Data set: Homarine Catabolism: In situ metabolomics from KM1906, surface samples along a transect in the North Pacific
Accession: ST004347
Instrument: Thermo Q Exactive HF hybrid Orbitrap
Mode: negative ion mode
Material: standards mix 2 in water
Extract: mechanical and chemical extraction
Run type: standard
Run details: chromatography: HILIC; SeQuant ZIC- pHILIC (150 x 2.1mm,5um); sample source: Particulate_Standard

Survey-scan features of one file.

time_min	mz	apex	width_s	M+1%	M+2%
0.07	212.876	3.5e5	4	-	-
0.07	211.278	3.4e5	4	-	-
0.08	82.029	3.5e5	6	-	-
0.08	63.991	3.1e5	9	-	-
0.08	114.019	1.4e5	6	-	-
0.10	136.891	2.3e5	4	-	-
0.10	115.003	1.2e5	23	-	-
0.12	100.985	1.7e5	21	-	-
0.12	112.998	9.7e4	26	-	-
0.13	61.017	2.9e5	17	-	-
0.15	91.021	2.9e5	95	-	-
0.15	215.082	1.1e5	12	-	-
0.16	227.117	1.3e5	7	-	-
0.16	157.011	1.2e5	21	-	-
0.16	151.039	6.8e4	7	-	-
0.19	187.097	7.3e4	11	-	-
0.19	80.011	7.0e4	8	-	-
0.19	123.937	5.3e4	5	-	-
0.21	313.931	2.4e5	28	-	-
0.22	227.112	1.4e5	8	-	-
0.24	86.024	1.1e5	4	-	-
0.24	157.086	7.3e4	10	-	-
0.24	286.912	6.5e4	6	-	-
0.24	174.954	5.5e4	7	-	-
0.25	117.091	2.9e5	38	-	-
0.27	273.883	1.3e5	43	-	-
0.29	114.935	1.8e5	27	-	-
0.29	215.083	7.7e4	7	-	-
0.29	283.630	5.3e4	7	-	-
0.31	165.018	9.2e4	10	-	-
0.31	326.188	6.3e4	17	-	-
0.32	212.235	3.4e5	5	-	-
0.32	65.997	8.6e4	6	-	-
0.32	269.249	7.2e4	26	-	-
0.34	94.931	7.4e4	14	-	-
0.35	117.928	2.3e5	49	-	-
0.35	350.861	1.1e5	66	-	-
0.35	136.948	9.4e4	73	-	-
0.35	79.956	5.5e4	9	-	-
0.37	118.917	3.1e5	11	-	-
0.37	276.932	7.3e4	13	-	-
0.37	146.024	7.1e4	12	-	-
0.38	91.029	2.0e5	6	-	-
0.38	82.040	1.8e5	13	-	-
0.38	107.035	1.6e5	11	-	-
0.38	192.911	1.3e5	23	-	-
0.38	68.013	1.1e5	12	-	-
0.38	82.029	1.0e5	13	-	-
0.41	61.001	2.3e5	27	-	-
0.45	195.906	2.8e5	79	-	-
0.45	274.881	6.7e4	15	-	-
0.45	95.028	6.4e4	6	-	-
0.46	99.925	9.0e4	30	-	-
0.48	227.103	1.1e5	8	-	-
0.49	123.910	4.2e4	13	-	-
0.51	219.175	5.6e4	6	-	-
0.51	61.036	4.3e4	10	-	-
0.52	238.128	1.0e5	17	-	-
0.52	215.081	5.0e4	6	-	-
0.54	227.100	1.2e5	8	-	-
0.54	61.027	5.3e4	12	-	-
0.57	71.013	8.3e4	11	-	-
0.59	212.134	9.1e4	6	-	-
0.59	82.029	8.1e4	10	-	-
0.62	171.102	7.7e4	33	-	-
0.62	276.932	5.6e4	6	-	-
0.64	227.096	9.9e4	9	-	-
0.65	80.011	7.2e4	17	-	-
0.65	265.157	5.7e4	14	-	-
0.67	201.113	8.6e4	29	-	-
0.67	95.028	6.2e4	4	-	-
0.67	87.008	6.1e4	16	-	-
0.68	116.933	9.3e4	36	-	-
0.68	411.090	5.2e4	8	-	-
0.70	123.055	1.0e5	39	-	-
0.70	91.029	8.4e4	10	-	-
0.71	99.044	5.7e4	17	-	-
0.73	61.998	2.1e5	89	-	-
0.73	167.057	1.4e5	75	-	-
0.73	474.286	9.7e4	19	-	-
0.73	196.903	9.4e4	37	-	-
0.73	211.063	8.5e4	22	-	-
0.73	71.013	8.5e4	13	-	-
0.73	283.638	7.7e4	73	-	-
0.75	212.240	2.0e5	13	-	-
0.75	212.018	1.6e5	45	-	-
0.75	111.936	9.3e4	38	-	-
0.75	112.998	9.1e4	14	-	-
0.75	68.013	8.4e4	10	-	-
0.75	288.909	5.7e4	7	-	-
0.76	258.921	2.4e5	125	-	-
0.76	212.131	1.5e5	8	-	-
0.76	227.092	1.3e5	8	-	-
0.76	265.148	9.8e4	32	-	-
0.76	253.217	7.6e4	27	-	-
0.76	158.016	5.8e4	8	-	-
0.78	134.960	8.6e4	29	-	-
0.78	208.044	7.1e4	18	-	-
0.78	151.039	6.4e4	17	-	-
0.79	109.040	2.4e5	11	-	-
0.79	65.013	2.0e5	10	-	-
0.79	82.040	1.8e5	8	-	-
0.79	66.009	1.6e5	7	-	-
0.79	92.024	1.5e5	9	-	-
0.81	146.024	7.2e4	33	-	-
0.82	61.001	2.5e5	28	-	-
0.82	212.132	1.5e5	77	-	-
0.82	298.914	6.2e4	10	-	-
0.84	118.926	6.3e4	14	-	-
0.86	212.235	3.5e5	8	-	-
0.86	241.217	1.0e5	25	-	-
0.86	95.028	7.7e4	15	-	-
0.87	185.154	6.6e4	27	-	-
0.89	107.035	1.9e5	12	-	-
0.89	80.011	8.0e4	37	-	-
0.92	139.937	1.5e5	92	-	-
0.93	269.249	7.5e4	12	-	-
0.95	227.085	1.2e5	23	-	-
0.95	115.003	7.0e4	9	-	-
0.95	123.906	5.4e4	12	-	-
0.97	219.175	8.3e4	11	-	-
0.97	63.961	8.3e4	40	-	-
0.98	286.912	1.7e5	84	-	-
0.98	196.903	6.4e4	34	-	-
1.00	215.082	7.2e4	19	-	-
1.01	96.984	2.2e5	69	-	-
1.01	336.899	1.6e5	112	-	-
1.01	135.035	9.0e4	51	-	-
1.01	111.936	7.4e4	11	-	-
1.03	165.019	8.6e4	30	-	-
1.03	151.039	8.3e4	21	-	-
1.03	93.019	6.2e4	11	-	-
1.06	474.286	8.2e4	13	-	-
1.06	288.909	7.8e4	22	-	-
1.06	134.894	6.4e4	11	-	-
1.07	61.001	1.8e5	15	-	-
1.07	82.040	1.5e5	6	-	-
1.07	107.035	9.6e4	5	-	-
1.07	86.024	7.3e4	19	-	-
1.07	134.035	7.0e4	9	-	-
1.07	101.023	6.2e4	18	-	-
1.09	241.217	5.8e4	6	-	-
1.12	188.093	6.3e4	20	-	-
1.12	233.924	6.1e4	7	-	-
1.14	292.192	9.4e4	56	-	-
1.14	156.943	7.1e4	28	-	-
1.14	312.172	7.0e4	7	-	-
1.15	74.993	2.6e5	44	-	-
1.15	173.957	1.8e5	114	-	-
1.15	171.102	6.8e4	14	-	-
1.15	259.921	5.7e4	8	-	-
1.17	208.934	3.5e5	107	-	-
1.17	232.924	2.8e5	103	-	-
1.17	61.115	1.3e5	10	-	-
1.17	238.128	9.9e4	34	-	-
1.17	339.904	6.9e4	19	-	-
1.17	82.029	6.5e4	8	-	-
1.19	269.249	9.1e4	21	-	-
1.20	91.029	1.3e5	15	-	-
1.20	155.946	1.2e5	12	-	-
1.20	257.925	5.9e4	10	-	-
1.20	215.083	5.8e4	8	-	-
1.20	78.973	4.8e4	13	-	-
1.23	164.035	5.9e4	11	-	-
1.25	283.630	6.1e4	49	-	-
1.25	86.024	6.0e4	13	-	-
1.25	123.902	5.4e4	8	-	-
1.25	120.056	5.1e4	8	-	-
1.26	141.937	6.7e4	8	-	-
1.26	414.876	5.7e4	9	-	-
1.26	61.027	5.3e4	9	-	-
1.28	123.859	5.5e4	14	-	-
1.28	123.836	3.7e4	10	-	-
1.29	168.050	1.0e5	117	-	-
1.29	82.029	8.8e4	7	-	-
1.29	276.932	7.6e4	20	-	-
1.32	192.911	7.3e4	8	-	-
1.32	115.003	7.2e4	29	-	-
1.34	157.086	5.7e4	16	-	-
1.34	499.150	5.0e4	8	-	-
1.34	277.145	4.6e4	9	-	-
1.36	170.027	7.2e4	6	-	-
1.37	435.958	2.3e5	6	-	-
1.37	95.028	7.4e4	15	-	-
1.37	301.159	4.6e4	7	-	-
1.39	265.148	1.7e5	9	-	-
1.39	212.240	1.4e5	7	-	-
1.39	123.905	5.1e4	18	-	-
1.40	325.185	3.7e5	28	23	-
1.40	447.134	2.7e5	8	-	-
1.40	61.002	1.1e5	6	-	-
1.42	227.073	9.3e4	11	-	-
1.42	280.953	9.3e4	4	-	-
1.43	248.080	2.5e5	13	-	-
1.43	165.040	8.2e4	8	-	-
1.45	263.939	2.4e5	6	-	-
1.45	134.960	9.7e4	77	-	-
1.45	143.070	5.8e4	7	-	-
1.46	545.235	2.2e5	7	-	-
1.46	265.937	2.1e5	6	-	-
1.46	192.911	9.6e4	17	-	-
1.46	283.638	5.9e4	19	-	-
1.46	76.990	4.7e4	13	-	-
1.48	546.238	1.3e5	7	-	-
1.48	305.093	1.2e5	6	-	-
1.48	288.909	8.1e4	13	-	-
1.48	134.972	7.3e4	18	-	-
1.48	71.013	6.1e4	6	-	-
1.48	111.019	6.1e4	6	-	-
1.49	111.936	8.4e4	31	-	-
1.49	245.013	8.2e4	6	-	-
1.51	199.170	2.4e5	31	-	-
1.51	503.224	1.2e5	7	-	-
1.51	377.218	1.2e5	8	-	-
1.51	289.166	8.1e4	6	-	-
1.51	123.055	7.3e4	6	-	-
1.51	157.086	5.7e4	5	-	-
1.51	123.859	4.7e4	9	-	-
1.53	107.035	1.4e5	9	-	-
1.53	185.154	7.8e4	9	-	-
1.53	377.115	7.8e4	7	-	-
1.53	122.967	4.6e4	8	-	-
1.54	171.138	2.4e5	19	-	-
1.54	148.952	2.1e5	6	-	-
1.54	82.040	9.5e4	7	-	-
1.54	146.024	7.0e4	20	-	-
1.54	276.932	6.1e4	6	-	-
1.54	68.013	5.2e4	5	-	-
1.56	229.144	1.6e5	9	-	-
1.56	479.173	6.8e4	8	-	-
1.57	261.135	2.3e5	7	-	-
1.57	442.156	1.8e5	11	-	-
1.57	374.166	1.4e5	14	-	-
1.57	265.157	8.7e4	34	-	-
1.57	164.035	7.7e4	13	-	-
1.57	253.145	6.4e4	8	-	-
1.57	339.904	5.6e4	8	-	-
1.59	337.331	9.6e4	25	-	-
1.59	246.041	8.4e4	5	-	-
1.59	155.107	8.1e4	9	-	-
1.59	401.080	5.9e4	4	-	-
1.60	211.134	1.0e5	8	-	-
1.62	258.135	1.9e5	8	-	-
1.62	95.975	1.8e5	17	-	-
1.62	199.134	7.5e4	7	-	-
1.62	93.018	7.0e4	14	-	-
1.63	373.083	1.0e5	7	-	-
1.63	112.998	9.1e4	11	-	-
1.63	169.123	8.6e4	12	-	-
1.63	347.104	8.3e4	9	-	-
1.63	418.156	7.2e4	7	-	-
1.63	123.902	6.2e4	20	-	-
1.65	74.993	2.1e5	24	-	-
1.65	161.081	2.1e5	7	-	-
1.65	215.128	1.1e5	13	-	-
1.65	96.008	7.3e4	20	-	-
1.65	138.940	4.6e4	9	-	-
1.66	145.050	3.1e5	7	-	-
1.66	331.109	8.4e4	11	-	-
1.68	350.115	2.1e5	11	-	-
1.68	171.066	1.0e5	13	-	-
1.68	245.103	9.0e4	6	-	-
1.68	460.167	7.8e4	11	-	-
1.68	109.065	6.6e4	6	-	-
1.68	298.914	5.7e4	16	-	-
1.70	131.070	2.0e5	7	-	-
1.70	432.172	1.5e5	13	-	-
1.70	302.017	1.3e5	6	-	-
1.70	169.098	1.1e5	16	-	-
1.70	492.157	9.5e4	8	-	-
1.70	315.109	9.3e4	11	-	-
1.70	257.925	7.0e4	11	-	-
1.70	156.943	7.0e4	5	-	-
1.71	197.118	1.7e5	7	-	-
1.71	227.071	1.3e5	13	-	-
1.71	241.217	8.9e4	34	-	-
1.71	276.932	6.5e4	7	-	-
1.73	368.081	3.8e5	10	22	-
1.73	240.044	3.1e5	5	-	-
1.73	177.091	3.0e5	7	-	-
1.73	246.081	2.9e5	6	-	-
1.73	235.121	2.7e5	126	-	-
1.73	212.240	2.6e5	7	-	-
1.73	239.140	1.9e5	7	-	-
1.73	245.109	1.3e5	15	-	-
1.73	309.089	1.1e5	7	-	-
1.73	449.079	9.6e4	7	-	-
1.73	282.253	7.9e4	8	-	-
1.73	219.175	7.8e4	28	-	-
1.74	147.065	3.1e5	7	-	-
1.74	244.119	1.7e5	5	-	-
1.74	204.066	1.3e5	9	-	-
1.74	165.040	1.2e5	12	-	-
1.74	327.078	1.2e5	6	-	-
1.74	206.163	1.2e5	14	-	-
1.74	107.013	1.1e5	6	-	-
1.74	292.192	7.1e4	33	-	-
1.74	253.217	6.1e4	9	-	-
1.76	242.176	2.6e5	19	-	-
1.76	202.051	2.1e5	17	-	-
1.76	200.038	1.7e5	7	-	-
1.76	210.931	1.6e5	118	-	-
1.76	171.102	1.1e5	21	-	-
1.76	188.093	8.6e4	15	-	-
1.76	298.021	8.0e4	6	-	-
1.77	109.040	3.4e5	5	-	-
1.77	207.012	2.5e5	7	-	-
1.77	82.040	2.1e5	7	-	-
1.77	107.035	2.0e5	9	-	-
1.77	65.013	1.7e5	6	-	-
1.77	132.056	1.3e5	13	-	-
1.77	132.045	8.5e4	23	-	-
1.79	214.108	9.4e4	5	-	-
1.79	312.001	8.8e4	6	-	-
1.80	317.094	3.4e5	15	30	-
1.80	68.995	2.0e5	5	-	-
1.80	303.114	1.9e5	7	-	-
1.80	287.083	1.8e5	10	-	-
1.80	212.018	1.3e5	7	-	-
1.80	301.099	9.7e4	21	-	-
1.80	118.917	6.6e4	7	-	-
1.80	305.082	6.2e4	12	-	-
1.82	213.113	3.3e5	9	-	-
1.82	78.966	2.1e5	110	-	-
1.82	374.928	1.6e5	5	-	-
1.82	131.034	1.6e5	6	-	-
1.82	140.965	1.2e5	12	-	-
1.82	117.055	8.2e4	6	-	-
1.82	178.050	7.0e4	4	-	-
1.82	474.286	7.0e4	6	-	-
1.82	80.011	6.6e4	9	-	-
1.83	341.093	1.2e5	10	-	-
1.83	86.024	8.2e4	23	-	-
1.85	283.638	4.8e4	8	-	-
1.86	186.055	2.0e5	10	-	-
1.86	203.092	1.9e5	8	-	-
1.86	299.083	1.3e5	20	-	-
1.86	315.078	7.7e4	5	-	-
1.86	127.075	7.6e4	17	-	-
1.86	185.154	7.5e4	22	-	-
1.88	175.097	2.3e5	7	-	-
1.88	300.037	1.6e5	6	-	-
1.88	319.109	1.2e5	8	-	-
1.88	61.115	1.1e5	7	-	-
1.88	135.035	6.9e4	17	-	-
1.88	123.926	5.3e4	13	-	-
1.89	521.969	3.0e5	7	29	26
1.89	287.077	2.1e5	7	-	-
1.89	199.007	2.0e5	9	-	-
1.91	354.066	2.3e5	16	-	-
1.91	142.964	1.7e5	7	-	-
1.91	162.950	1.6e5	7	-	-
1.93	232.065	2.1e5	6	-	-
1.93	149.060	8.8e4	11	-	-
1.93	61.970	7.8e4	7	-	-
1.93	143.071	6.6e4	14	-	-
1.94	74.993	2.3e5	20	-	-
1.94	63.961	6.2e4	7	-	-
1.96	61.018	3.3e5	12	-	-
1.96	221.185	2.2e5	7	-	-
1.96	227.070	8.4e4	5	-	-
1.96	172.040	7.0e4	7	-	-
1.97	271.088	3.7e5	7	-	-
1.97	94.931	1.5e5	14	-	-
1.97	248.766	8.5e4	11	-	-
1.99	164.035	2.2e5	5	-	-
1.99	79.956	1.1e5	13	-	-
1.99	165.019	6.3e4	16	-	-
2.00	193.087	2.7e5	7	-	-
2.00	138.019	1.9e5	10	-	-
2.00	157.086	1.2e5	21	-	-
2.00	241.217	9.4e4	13	-	-
2.00	120.044	8.4e4	11	-	-
2.02	292.892	1.4e5	18	-	-
2.02	86.024	1.0e5	7	-	-
2.03	229.071	2.9e5	6	-	-
2.03	231.087	2.5e5	7	-	-
2.03	174.954	1.3e5	36	-	-
2.03	292.192	8.4e4	8	-	-
2.03	80.011	6.2e4	12	-	-
2.05	80.916	1.7e5	11	-	-
2.05	403.037	1.3e5	7	-	-
2.05	111.936	7.0e4	12	-	-
2.06	271.082	1.5e5	6	-	-
2.08	164.071	1.1e5	5	-	-
2.10	310.902	1.6e5	16	-	-
2.10	337.907	1.4e5	18	-	-
2.10	190.050	1.1e5	5	-	-
2.10	270.070	9.6e4	4	-	-
2.11	109.040	1.6e5	7	-	-
2.11	146.060	1.2e5	10	-	-
2.13	162.055	1.4e5	15	-	-
2.13	116.933	1.1e5	53	-	-
2.14	155.946	9.9e4	24	-	-
2.14	309.089	9.8e4	7	-	-
2.16	135.970	1.5e5	22	-	-
2.16	345.088	1.4e5	12	-	-
2.16	269.249	8.4e4	16	-	-
2.17	111.044	5.4e4	9	-	-
2.19	119.034	1.2e5	27	-	-
